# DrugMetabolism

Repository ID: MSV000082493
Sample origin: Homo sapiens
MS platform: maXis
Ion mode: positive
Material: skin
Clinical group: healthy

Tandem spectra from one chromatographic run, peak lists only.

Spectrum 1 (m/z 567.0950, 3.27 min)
<peaks>
80.050, 18
87.042, 21
89.055, 73
102.065, 20
124.078, 29
133.084, 100
146.091, 26
155.098, 23
166.087, 21
177.112, 39
199.125, 30
221.140, 21
337.107, 19
565.370, 31
</peaks>

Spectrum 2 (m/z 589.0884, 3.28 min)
<peaks>
87.040, 15
89.056, 53
102.064, 25
124.077, 38
133.084, 100
144.074, 13
146.091, 17
155.098, 23
166.091, 19
177.111, 62
199.127, 11
221.140, 25
254.144, 10
265.164, 11
</peaks>

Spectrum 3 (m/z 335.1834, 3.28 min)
<peaks>
150.055, 1
160.055, 1
164.058, 2
168.053, 2
205.955, 1
209.011, 1
234.081, 1
243.106, 2
244.012, 2
248.083, 1
322.330, 2
333.128, 1
333.176, 3
335.183, 100
</peaks>

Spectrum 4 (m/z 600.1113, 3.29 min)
<peaks>
89.055, 56
102.064, 31
124.078, 50
133.083, 100
144.074, 23
146.092, 37
155.099, 49
166.088, 20
177.112, 79
199.123, 15
221.137, 30
243.150, 14
597.362, 15
598.576, 15
</peaks>

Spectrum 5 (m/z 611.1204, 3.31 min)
<peaks>
87.040, 18
89.055, 58
102.065, 35
124.078, 26
133.084, 54
144.075, 22
146.092, 46
177.113, 100
210.115, 24
221.134, 19
265.163, 19
276.157, 20
417.159, 18
609.327, 21
</peaks>

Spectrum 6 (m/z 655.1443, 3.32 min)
<peaks>
87.040, 30
89.056, 38
124.078, 40
133.084, 100
134.086, 22
144.075, 35
146.091, 24
155.098, 31
177.113, 43
188.100, 15
221.139, 41
232.128, 17
265.174, 15
653.400, 21
</peaks>

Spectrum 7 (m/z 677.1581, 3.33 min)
<peaks>
89.055, 59
117.087, 17
124.079, 25
133.083, 100
146.092, 21
155.096, 37
177.111, 39
199.118, 20
210.118, 24
221.134, 28
243.150, 17
254.142, 21
265.163, 17
365.139, 19
</peaks>

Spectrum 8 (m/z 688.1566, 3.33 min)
<peaks>
87.042, 24
89.055, 45
102.067, 19
124.079, 17
133.084, 100
144.075, 27
146.089, 22
155.099, 36
177.110, 68
221.134, 40
232.129, 21
254.139, 15
265.167, 23
298.672, 16
</peaks>

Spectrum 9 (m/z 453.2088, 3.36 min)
<peaks>
89.055, 12
149.092, 11
209.078, 10
261.112, 21
309.162, 8
309.190, 16
335.182, 27
338.175, 8
348.173, 11
349.193, 8
393.229, 10
393.872, 8
451.270, 100
453.211, 75
</peaks>

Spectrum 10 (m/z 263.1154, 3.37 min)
<peaks>
105.029, 2
163.075, 2
202.044, 1
209.071, 2
217.074, 1
223.074, 1
225.036, 1
261.110, 100
263.116, 27
</peaks>

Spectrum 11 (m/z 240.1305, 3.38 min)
<peaks>
105.030, 25
106.034, 1
163.074, 100
164.077, 12
165.080, 1
</peaks>

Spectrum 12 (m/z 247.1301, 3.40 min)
<peaks>
101.057, 6
160.983, 5
163.104, 12
171.053, 9
189.106, 7
200.129, 7
247.131, 100
</peaks>

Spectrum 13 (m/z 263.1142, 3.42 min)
<peaks>
261.110, 100
263.115, 24
</peaks>

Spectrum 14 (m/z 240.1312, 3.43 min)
<peaks>
99.077, 1
105.030, 26
106.032, 2
117.087, 11
123.041, 3
163.074, 100
164.077, 9
</peaks>

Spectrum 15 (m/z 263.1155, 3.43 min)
<peaks>
212.994, 1
253.016, 1
261.110, 100
263.112, 25
</peaks>

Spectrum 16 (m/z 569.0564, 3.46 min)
<peaks>
80.050, 42
89.056, 68
102.064, 64
124.078, 82
133.083, 100
144.077, 19
146.092, 28
155.097, 37
168.104, 14
177.112, 40
188.103, 22
199.123, 22
566.370, 16
567.329, 17
</peaks>

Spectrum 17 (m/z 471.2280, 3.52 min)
<peaks>
233.085, 9
245.073, 21
255.096, 11
259.090, 10
261.109, 19
262.115, 12
263.084, 7
273.100, 67
279.230, 9
291.108, 79
292.119, 19
328.090, 9
363.152, 6
471.229, 100
</peaks>

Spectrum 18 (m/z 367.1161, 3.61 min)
<peaks>
171.101, 8
192.044, 6
193.128, 6
243.104, 10
248.206, 6
249.057, 11
249.142, 7
282.086, 6
309.049, 7
316.212, 8
334.198, 6
349.202, 10
365.137, 100
365.199, 30
</peaks>

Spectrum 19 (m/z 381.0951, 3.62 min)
<peaks>
155.101, 10
182.076, 7
191.142, 7
195.096, 8
197.135, 9
201.076, 6
205.099, 6
210.089, 7
233.081, 27
345.209, 7
361.215, 8
379.161, 9
379.209, 22
381.095, 100
</peaks>

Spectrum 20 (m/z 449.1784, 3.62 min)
<peaks>
178.072, 2
227.126, 3
241.144, 2
245.143, 3
249.147, 2
271.209, 3
333.095, 2
351.215, 3
389.237, 2
429.258, 3
430.259, 5
447.237, 4
447.271, 3
449.178, 100
</peaks>

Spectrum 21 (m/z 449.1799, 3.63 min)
<peaks>
133.061, 3
149.021, 2
227.102, 2
227.133, 2
293.089, 2
333.095, 3
339.104, 2
351.214, 2
411.244, 3
430.257, 3
446.257, 3
447.234, 6
447.261, 6
449.179, 100
</peaks>

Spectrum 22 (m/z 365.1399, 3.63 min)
<peaks>
145.083, 5
149.058, 4
186.105, 6
212.091, 4
230.970, 3
240.268, 5
263.130, 3
276.937, 4
286.037, 4
288.902, 3
301.163, 3
305.174, 3
363.215, 15
365.139, 100
</peaks>

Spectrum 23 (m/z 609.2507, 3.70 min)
<peaks>
133.083, 8
227.142, 9
337.101, 25
353.097, 9
370.187, 6
468.170, 6
523.691, 6
549.232, 38
606.342, 13
606.383, 9
607.271, 9
607.319, 21
607.341, 22
609.257, 100
</peaks>

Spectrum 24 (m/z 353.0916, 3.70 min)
<peaks>
151.127, 23
191.146, 26
196.119, 29
208.123, 24
231.102, 28
247.084, 32
248.136, 24
275.910, 26
277.130, 30
281.190, 29
284.139, 26
295.150, 27
303.120, 28
351.209, 100
</peaks>

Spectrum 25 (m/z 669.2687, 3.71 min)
<peaks>
146.099, 14
165.090, 14
191.018, 9
277.070, 9
337.107, 34
342.016, 9
353.102, 41
354.096, 12
549.241, 16
609.241, 15
610.260, 14
667.311, 22
667.397, 14
669.273, 100
</peaks>

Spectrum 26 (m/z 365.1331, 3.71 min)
<peaks>
105.028, 28
149.095, 28
164.102, 32
212.031, 35
277.217, 30
334.118, 36
341.092, 31
343.081, 35
349.157, 29
353.188, 38
363.175, 73
363.215, 100
363.246, 40
363.302, 42
</peaks>

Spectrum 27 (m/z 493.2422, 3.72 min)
<peaks>
213.118, 3
219.131, 3
251.131, 4
303.109, 3
334.197, 3
377.192, 3
449.536, 3
473.251, 3
490.280, 5
491.228, 4
491.265, 4
491.297, 11
491.452, 3
493.241, 100
</peaks>

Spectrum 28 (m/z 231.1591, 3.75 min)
<peaks>
81.066, 15
111.112, 14
119.080, 16
139.109, 38
140.981, 15
142.064, 25
149.096, 21
151.111, 20
153.956, 14
170.074, 22
196.090, 15
203.044, 26
203.120, 22
231.156, 100
</peaks>

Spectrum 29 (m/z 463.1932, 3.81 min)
<peaks>
127.030, 3
167.106, 4
243.090, 3
263.126, 3
280.263, 4
281.267, 3
320.201, 3
321.197, 5
347.109, 6
460.327, 5
461.212, 3
461.249, 6
461.280, 7
463.193, 100
</peaks>

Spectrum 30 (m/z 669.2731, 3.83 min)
<peaks>
169.101, 9
223.129, 10
265.147, 7
287.165, 8
337.105, 11
429.179, 9
433.242, 7
549.234, 17
609.247, 10
609.310, 7
610.255, 21
666.360, 7
667.324, 10
669.270, 100
</peaks>

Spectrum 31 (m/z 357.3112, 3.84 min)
<peaks>
159.074, 33
163.074, 15
175.135, 10
183.173, 20
254.249, 100
255.253, 22
281.188, 9
317.185, 9
337.186, 10
341.250, 30
355.206, 10
355.248, 17
355.289, 10
357.306, 22
</peaks>

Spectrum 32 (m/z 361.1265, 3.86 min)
<peaks>
145.097, 6
163.072, 8
194.056, 6
226.219, 9
232.121, 7
281.154, 7
282.997, 8
294.356, 6
321.130, 5
325.192, 7
339.115, 7
354.155, 6
359.148, 22
361.124, 100
</peaks>

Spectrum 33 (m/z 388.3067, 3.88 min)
<peaks>
86.054, 6
90.050, 11
102.052, 5
130.048, 7
132.063, 100
133.064, 6
322.275, 28
323.281, 5
324.284, 4
334.282, 3
352.286, 38
353.289, 8
370.299, 14
388.310, 19
</peaks>

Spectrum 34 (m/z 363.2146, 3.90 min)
<peaks>
77.000, 1
95.084, 1
160.949, 1
163.079, 1
168.992, 1
197.130, 1
202.063, 1
247.146, 1
315.141, 1
341.087, 1
360.178, 1
361.173, 1
361.234, 2
363.215, 100
</peaks>

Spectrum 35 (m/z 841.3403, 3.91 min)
<peaks>
171.010, 4
192.092, 6
279.167, 5
399.216, 4
481.237, 5
516.299, 4
661.297, 4
721.322, 10
722.292, 4
781.326, 17
782.329, 17
783.323, 7
838.545, 4
841.346, 100
</peaks>

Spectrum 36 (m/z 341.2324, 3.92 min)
<peaks>
91.049, 100
92.053, 9
115.073, 12
117.088, 15
131.084, 6
163.074, 9
173.006, 5
177.124, 7
265.180, 5
270.153, 5
300.370, 5
339.114, 10
339.201, 8
339.251, 5
</peaks>

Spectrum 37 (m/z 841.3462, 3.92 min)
<peaks>
254.247, 2
279.176, 2
280.175, 2
417.226, 2
623.385, 2
661.292, 3
721.308, 6
722.308, 4
781.325, 21
781.412, 2
782.328, 5
783.328, 6
820.481, 2
841.347, 100
</peaks>

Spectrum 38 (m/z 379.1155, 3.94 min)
<peaks>
161.091, 3
165.132, 3
173.143, 3
183.062, 3
187.120, 3
228.023, 3
232.069, 3
303.100, 3
343.232, 4
355.078, 2
358.009, 3
366.701, 3
377.215, 4
379.116, 100
</peaks>

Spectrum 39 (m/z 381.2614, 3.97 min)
<peaks>
128.112, 3
165.083, 3
181.099, 3
205.014, 3
217.113, 3
234.118, 3
265.149, 3
292.108, 4
300.114, 3
313.099, 3
348.093, 4
379.118, 9
379.243, 9
381.262, 100
</peaks>

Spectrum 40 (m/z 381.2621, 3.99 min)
<peaks>
107.081, 4
115.960, 5
211.118, 4
245.136, 6
285.149, 4
319.196, 4
340.177, 4
342.107, 7
359.230, 4
379.115, 55
379.173, 5
379.203, 5
379.242, 14
381.261, 100
</peaks>

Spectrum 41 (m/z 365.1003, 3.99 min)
<peaks>
180.985, 4
187.150, 2
198.997, 1
211.063, 2
211.145, 1
302.131, 2
305.093, 2
323.078, 2
333.192, 2
341.090, 2
355.188, 1
363.184, 4
363.213, 17
365.099, 100
</peaks>

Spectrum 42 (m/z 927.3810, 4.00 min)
<peaks>
304.276, 2
403.022, 3
583.273, 3
609.307, 3
617.384, 3
686.634, 2
807.339, 8
808.366, 3
867.362, 20
868.386, 4
869.363, 6
924.432, 3
925.376, 3
927.383, 100
</peaks>

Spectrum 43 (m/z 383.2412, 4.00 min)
<peaks>
109.096, 13
113.066, 10
139.107, 9
159.076, 11
193.131, 10
227.943, 9
247.113, 11
249.185, 10
367.255, 41
368.265, 18
381.160, 16
381.228, 38
381.262, 100
383.242, 84
</peaks>

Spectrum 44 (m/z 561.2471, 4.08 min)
<peaks>
200.120, 8
247.155, 10
249.151, 11
260.094, 9
421.254, 15
447.284, 11
456.146, 9
463.262, 9
489.278, 11
501.224, 13
503.297, 12
559.331, 38
559.384, 9
561.246, 100
</peaks>

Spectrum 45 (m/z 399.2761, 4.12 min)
<peaks>
91.050, 100
92.054, 6
101.094, 6
115.072, 31
116.077, 7
117.086, 20
131.083, 8
175.132, 10
207.139, 5
211.961, 5
233.178, 7
246.975, 6
397.154, 9
399.274, 6
</peaks>

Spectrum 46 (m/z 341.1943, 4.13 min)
<peaks>
125.093, 9
155.102, 8
159.088, 10
163.071, 29
209.114, 8
240.233, 10
242.167, 9
269.122, 8
276.874, 8
317.193, 10
339.117, 19
339.177, 16
339.220, 9
341.195, 100
</peaks>

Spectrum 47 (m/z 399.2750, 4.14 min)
<peaks>
91.050, 100
99.077, 8
101.092, 12
115.073, 24
117.088, 33
131.083, 19
149.095, 9
163.082, 11
175.131, 16
207.134, 10
221.111, 9
294.280, 12
378.188, 9
397.164, 8
</peaks>

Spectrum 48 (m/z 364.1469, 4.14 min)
<peaks>
110.065, 67
145.101, 59
154.934, 65
172.946, 98
179.089, 50
195.095, 52
219.008, 54
224.080, 69
239.128, 48
301.215, 50
305.180, 76
310.095, 54
323.122, 100
341.125, 63
</peaks>

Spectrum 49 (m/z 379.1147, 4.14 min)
<peaks>
110.072, 11
127.071, 8
150.062, 9
175.147, 8
183.137, 11
188.150, 9
191.139, 9
230.151, 9
234.856, 10
257.067, 16
351.128, 9
359.306, 9
377.244, 18
379.120, 100
</peaks>

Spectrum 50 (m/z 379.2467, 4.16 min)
<peaks>
149.058, 68
150.062, 38
151.066, 57
156.073, 17
165.129, 13
189.046, 20
209.115, 14
221.062, 22
225.101, 11
230.070, 26
240.141, 11
259.200, 12
377.305, 11
379.247, 100
</peaks>

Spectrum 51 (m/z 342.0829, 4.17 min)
<peaks>
105.030, 94
149.058, 100
150.062, 10
163.074, 6
212.985, 6
220.988, 5
239.000, 15
265.015, 21
267.015, 8
281.030, 10
283.027, 79
284.028, 13
285.026, 15
342.085, 11
</peaks>

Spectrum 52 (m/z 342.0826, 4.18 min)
<peaks>
105.029, 86
149.057, 100
150.061, 12
163.072, 8
200.984, 6
212.984, 6
239.002, 15
265.016, 20
267.017, 13
283.027, 86
284.028, 13
285.032, 8
340.113, 9
342.082, 11
</peaks>

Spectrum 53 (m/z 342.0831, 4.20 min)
<peaks>
105.030, 78
106.032, 7
149.057, 100
150.060, 8
163.073, 16
182.971, 7
239.001, 6
240.228, 9
265.013, 17
267.017, 5
283.026, 75
284.032, 7
285.027, 12
342.081, 11
</peaks>

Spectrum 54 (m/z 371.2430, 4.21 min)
<peaks>
97.097, 10
108.087, 9
125.093, 11
127.110, 19
149.056, 41
149.146, 10
171.100, 21
205.160, 9
239.127, 13
268.258, 56
269.265, 10
301.215, 9
326.299, 10
371.245, 100
</peaks>

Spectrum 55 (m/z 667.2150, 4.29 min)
<peaks>
134.088, 5
144.076, 5
180.099, 5
210.122, 5
225.078, 5
267.156, 5
337.105, 100
338.109, 26
351.178, 9
352.202, 5
353.092, 12
665.130, 6
665.378, 6
665.438, 9
</peaks>

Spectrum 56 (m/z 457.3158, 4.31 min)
<peaks>
91.050, 100
115.072, 57
117.088, 22
119.084, 22
123.108, 11
131.080, 22
175.127, 9
203.139, 8
265.179, 15
441.297, 9
454.270, 9
455.151, 14
455.228, 12
457.321, 30
</peaks>

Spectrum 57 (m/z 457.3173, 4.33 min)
<peaks>
91.050, 100
115.072, 40
117.087, 23
119.082, 6
120.083, 5
149.088, 5
193.921, 7
207.133, 10
217.158, 7
231.081, 7
329.075, 5
412.200, 6
455.289, 5
457.315, 15
</peaks>

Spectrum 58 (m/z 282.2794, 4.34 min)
<peaks>
80.058, 8
85.060, 7
85.096, 6
95.082, 6
109.060, 7
119.080, 7
129.108, 8
163.022, 10
207.182, 8
212.111, 13
218.098, 8
242.161, 7
264.266, 14
282.282, 100
</peaks>

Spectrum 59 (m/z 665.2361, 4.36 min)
<peaks>
333.198, 2
335.127, 4
337.105, 78
337.231, 3
338.106, 15
339.113, 3
351.121, 100
352.125, 26
353.129, 7
369.221, 2
663.322, 3
663.360, 2
663.410, 3
663.454, 4
</peaks>

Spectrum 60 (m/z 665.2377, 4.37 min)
<peaks>
337.107, 58
337.230, 7
338.108, 26
339.107, 5
340.135, 5
351.120, 100
352.126, 12
357.144, 8
555.238, 5
603.410, 5
657.382, 5
662.411, 10
663.346, 5
663.429, 20
</peaks>

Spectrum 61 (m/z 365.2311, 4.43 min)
<peaks>
105.023, 12
109.024, 10
149.132, 9
165.072, 18
227.151, 9
243.105, 9
247.077, 11
251.125, 16
285.188, 10
295.212, 9
343.730, 10
363.202, 15
363.250, 61
365.232, 100
</peaks>

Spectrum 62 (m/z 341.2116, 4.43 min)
<peaks>
97.097, 11
123.109, 11
163.072, 11
165.128, 9
233.056, 10
275.210, 8
279.198, 12
279.221, 9
307.260, 21
324.211, 11
339.110, 19
339.171, 9
339.250, 22
341.213, 100
</peaks>

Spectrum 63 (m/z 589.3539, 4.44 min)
<peaks>
157.087, 8
177.107, 7
210.130, 7
279.159, 7
280.837, 7
397.028, 8
429.271, 7
429.363, 8
586.052, 21
586.288, 8
587.353, 11
587.388, 19
587.436, 10
589.353, 100
</peaks>

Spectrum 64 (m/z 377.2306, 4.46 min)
<peaks>
88.069, 5
125.092, 6
149.054, 5
177.124, 7
193.133, 5
219.138, 5
249.146, 13
251.126, 7
256.235, 6
273.116, 5
290.212, 6
324.242, 6
375.210, 11
377.230, 100
</peaks>

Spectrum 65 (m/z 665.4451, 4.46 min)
<peaks>
177.115, 11
337.101, 7
338.104, 9
366.148, 6
603.416, 6
638.377, 6
638.868, 9
639.381, 5
645.467, 5
649.363, 6
662.388, 6
663.365, 12
663.415, 10
665.446, 100
</peaks>

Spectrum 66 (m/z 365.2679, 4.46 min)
<peaks>
125.089, 5
145.025, 5
159.128, 5
216.990, 6
238.131, 5
243.104, 6
247.173, 5
260.208, 5
285.044, 5
293.211, 6
317.658, 5
363.221, 7
363.254, 13
365.266, 100
</peaks>

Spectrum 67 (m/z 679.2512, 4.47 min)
<peaks>
335.227, 3
337.105, 100
337.199, 4
337.231, 1
338.109, 24
339.114, 4
365.136, 61
366.142, 13
367.141, 2
676.402, 5
676.741, 1
676.912, 2
677.413, 2
677.461, 2
</peaks>

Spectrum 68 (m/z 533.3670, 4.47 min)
<peaks>
163.074, 9
166.094, 3
178.995, 3
191.047, 2
242.171, 2
301.108, 3
362.128, 100
363.133, 3
363.286, 3
503.138, 17
504.136, 6
505.141, 5
531.365, 17
533.367, 95
</peaks>

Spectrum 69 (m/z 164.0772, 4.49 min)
<peaks>
103.999, 1
105.008, 2
105.030, 100
106.033, 7
146.122, 2
164.077, 50
</peaks>

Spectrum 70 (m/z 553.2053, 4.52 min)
<peaks>
133.085, 4
149.058, 5
150.057, 1
177.114, 2
193.084, 5
245.135, 3
333.097, 11
334.090, 2
335.101, 1
344.016, 1
551.318, 16
551.559, 5
551.660, 3
553.204, 100
</peaks>

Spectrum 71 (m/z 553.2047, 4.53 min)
<peaks>
149.059, 1
166.090, 1
210.121, 1
211.133, 1
261.109, 1
333.094, 7
334.097, 1
431.164, 3
550.313, 1
550.823, 1
551.318, 12
551.567, 6
551.655, 5
553.205, 100
</peaks>

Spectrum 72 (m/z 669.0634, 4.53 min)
<peaks>
89.055, 8
133.084, 8
146.093, 4
166.089, 4
188.102, 7
221.140, 4
287.151, 3
371.160, 3
399.180, 7
666.408, 4
666.725, 7
667.056, 7
667.402, 8
669.060, 100
</peaks>

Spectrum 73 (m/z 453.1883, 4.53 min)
<peaks>
146.068, 4
151.065, 5
185.115, 6
247.173, 5
256.116, 4
303.158, 5
307.219, 5
329.171, 6
331.147, 6
331.219, 5
353.194, 4
397.290, 6
451.276, 15
453.188, 100
</peaks>

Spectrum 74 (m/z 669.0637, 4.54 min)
<peaks>
89.054, 3
124.080, 4
133.082, 7
177.109, 6
188.100, 4
291.234, 6
365.135, 5
399.173, 4
662.064, 3
666.417, 4
666.715, 10
667.067, 12
667.406, 15
669.061, 100
</peaks>

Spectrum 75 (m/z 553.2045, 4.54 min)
<peaks>
89.056, 3
106.047, 3
188.101, 2
333.094, 5
365.137, 2
388.307, 8
389.311, 2
431.167, 3
432.169, 2
550.329, 2
550.349, 2
551.324, 20
551.652, 15
553.205, 100
</peaks>

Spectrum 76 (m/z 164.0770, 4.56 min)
<peaks>
105.030, 100
106.033, 16
164.077, 31
</peaks>

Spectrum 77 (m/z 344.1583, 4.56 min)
<peaks>
105.030, 13
106.034, 1
163.074, 100
164.077, 10
</peaks>

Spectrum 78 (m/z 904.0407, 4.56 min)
<peaks>
89.055, 2
131.067, 1
133.082, 3
163.073, 2
177.114, 2
291.232, 2
860.487, 1
871.041, 2
900.528, 5
901.052, 6
901.560, 7
902.058, 2
902.354, 2
904.040, 100
</peaks>

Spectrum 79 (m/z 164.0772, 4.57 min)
<peaks>
105.030, 100
106.033, 13
164.077, 34
</peaks>

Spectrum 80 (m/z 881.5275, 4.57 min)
<peaks>
89.055, 2
133.082, 3
166.089, 1
177.112, 2
188.102, 2
247.208, 1
291.235, 2
397.242, 1
837.509, 1
848.525, 1
878.522, 3
879.042, 6
879.549, 10
881.526, 100
</peaks>

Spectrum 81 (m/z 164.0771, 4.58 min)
<peaks>
105.030, 100
106.033, 12
164.077, 39
</peaks>

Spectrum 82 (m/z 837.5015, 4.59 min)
<peaks>
89.057, 2
131.067, 1
133.083, 4
165.091, 2
177.112, 3
210.115, 1
221.140, 2
247.204, 1
265.160, 1
291.233, 3
834.489, 4
835.023, 11
835.521, 14
837.500, 100
</peaks>

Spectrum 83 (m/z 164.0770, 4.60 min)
<peaks>
105.030, 100
106.033, 10
164.077, 35
</peaks>

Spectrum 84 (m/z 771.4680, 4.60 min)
<peaks>
89.055, 3
133.084, 6
155.095, 2
177.113, 5
221.137, 3
243.150, 2
247.208, 2
265.164, 2
291.235, 3
427.103, 2
768.453, 4
768.980, 11
769.481, 10
771.459, 100
</peaks>

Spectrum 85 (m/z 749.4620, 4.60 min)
<peaks>
87.040, 12
89.056, 39
133.083, 58
155.098, 15
175.093, 11
177.112, 51
221.139, 29
243.150, 14
247.205, 26
265.164, 22
291.233, 28
746.440, 47
746.965, 100
747.468, 88
</peaks>

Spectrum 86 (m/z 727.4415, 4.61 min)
<peaks>
89.055, 5
133.084, 7
155.097, 2
175.097, 2
177.111, 7
199.124, 2
221.138, 5
243.151, 3
265.166, 3
291.233, 3
724.423, 3
724.956, 17
725.459, 10
727.434, 100
</peaks>

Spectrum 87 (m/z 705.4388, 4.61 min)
<peaks>
133.084, 1
177.111, 1
365.137, 100
366.140, 19
367.141, 2
702.943, 1
703.445, 1
</peaks>

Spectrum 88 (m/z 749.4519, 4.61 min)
<peaks>
89.055, 4
133.083, 6
166.087, 1
177.112, 3
199.123, 2
221.139, 2
243.151, 3
291.229, 3
716.947, 2
738.956, 2
746.442, 3
746.969, 10
747.471, 10
749.447, 100
</peaks>

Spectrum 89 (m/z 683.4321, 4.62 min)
<peaks>
89.055, 38
133.083, 100
155.097, 31
177.111, 66
199.126, 35
221.138, 50
243.153, 35
247.206, 29
291.233, 39
365.134, 31
366.140, 22
680.401, 30
680.927, 85
681.432, 65
</peaks>

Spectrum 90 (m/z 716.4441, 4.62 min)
<peaks>
89.055, 62
133.084, 100
144.075, 46
166.088, 55
177.110, 67
188.104, 46
210.115, 41
254.142, 42
291.234, 66
451.229, 43
713.409, 84
713.912, 48
714.414, 44
716.445, 57
</peaks>

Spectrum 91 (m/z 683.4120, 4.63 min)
<peaks>
89.055, 3
133.083, 6
177.111, 5
199.124, 2
221.137, 3
243.153, 2
265.165, 2
291.233, 3
672.417, 2
672.920, 2
680.398, 2
680.929, 10
681.433, 8
683.408, 100
</peaks>
